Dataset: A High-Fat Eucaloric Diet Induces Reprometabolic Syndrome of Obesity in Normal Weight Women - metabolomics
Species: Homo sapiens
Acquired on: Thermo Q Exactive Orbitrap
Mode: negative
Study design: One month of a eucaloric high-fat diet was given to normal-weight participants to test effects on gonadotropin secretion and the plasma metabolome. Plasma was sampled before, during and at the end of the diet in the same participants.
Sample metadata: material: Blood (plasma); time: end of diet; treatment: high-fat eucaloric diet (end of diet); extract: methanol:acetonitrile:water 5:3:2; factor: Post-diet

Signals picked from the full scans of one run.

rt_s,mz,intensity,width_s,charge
243,188.009,9.6e4,19,-
243,129.003,8.3e4,17,-
243,231.909,6.1e4,7,-
243,165.934,4.9e4,12,-
243,218.068,4.1e4,8,-
243,204.904,3.6e4,21,-
243,185.046,3.5e4,13,-
243,167.045,3.1e4,4,-
243,208.072,3.0e4,7,-
243,217.020,3.0e4,5,-
243,108.027,3.0e4,4,-
244,324.939,3.4e4,4,-
244,142.061,3.8e4,21,-
244,150.946,3.6e4,11,-
244,92.013,2.7e4,5,-
244,256.945,2.3e4,3,-
244,240.933,3.4e5,16,-
244,209.961,2.3e5,15,-
244,114.987,2.1e5,15,1
244,144.998,2.0e5,11,1
244,224.974,1.1e5,12,-
244,336.958,8.4e4,7,-
244,241.933,6.9e4,14,-
244,124.039,4.8e4,30,-
244,232.906,4.7e4,10,-
244,245.925,4.1e4,5,-
244,202.903,3.8e4,11,-
244,184.889,3.4e4,20,-
244,214.896,3.0e4,9,-
244,275.881,2.7e4,4,-
244,185.903,2.7e4,2,-
244,246.922,2.3e4,3,-
245,340.796,1.9e5,20,1
245,338.795,1.2e5,20,-
245,236.992,1.0e5,13,-
245,223.977,1.0e5,19,-
245,254.949,9.9e4,11,-
245,339.797,9.1e4,20,-
245,322.942,8.0e4,8,1
245,338.919,5.4e4,10,-
245,300.900,4.8e4,17,-
245,201.904,3.5e4,3,-
245,198.932,3.1e4,7,-
245,184.903,9.6e4,12,-
245,188.887,3.3e4,22,-
245,350.973,3.1e4,3,-
246,127.050,1.8e5,41,-
246,139.050,1.7e5,35,-
246,260.942,6.7e4,8,-
246,210.950,5.5e4,9,-
246,178.948,5.1e4,16,-
246,119.035,3.6e4,6,-
246,208.072,3.2e4,14,-
246,218.068,3.2e4,12,-
246,286.975,3.0e4,5,-
246,224.966,3.0e4,6,-
246,221.068,2.8e4,5,-
246,218.982,2.5e4,9,-
246,210.958,2.5e5,15,-
246,246.887,1.6e5,10,-
246,337.797,1.2e5,20,-
246,334.798,9.6e4,22,-
246,260.902,8.2e4,9,-
246,242.930,8.0e4,18,-
246,285.990,8.0e4,11,-
246,159.981,7.9e4,10,-
246,189.974,7.8e4,10,-
246,336.796,7.1e4,21,-
246,262.881,6.9e4,7,-
246,302.952,6.6e4,8,-
246,274.957,5.2e4,8,-
246,164.926,5.2e4,11,-
246,288.937,5.1e4,9,-
246,167.057,4.6e4,27,-
246,176.970,4.3e4,13,-
246,162.030,4.2e4,29,-
246,262.819,3.9e4,19,-
246,192.964,3.5e4,11,-
246,156.908,3.1e4,9,-
247,156.962,4.9e4,11,-
247,352.935,4.9e4,8,-
247,117.003,3.7e4,9,-
247,187.888,3.4e4,18,-
247,151.070,3.3e4,7,-
247,113.925,2.5e4,6,-
247,258.907,3.3e4,5,-
247,278.858,2.5e4,2,-
247,176.960,3.3e4,11,-
248,200.880,1.0e5,11,-
248,132.980,8.7e4,9,-
248,173.997,4.3e4,4,-
248,106.043,3.8e4,2,-
248,316.968,3.5e4,9,-
248,181.966,2.9e4,9,-
248,143.915,2.7e4,13,-
248,217.003,1.4e5,11,-
248,194.057,5.4e4,29,-
248,232.946,2.9e4,6,-
248,122.043,2.6e4,4,-
248,194.981,6.2e4,12,-
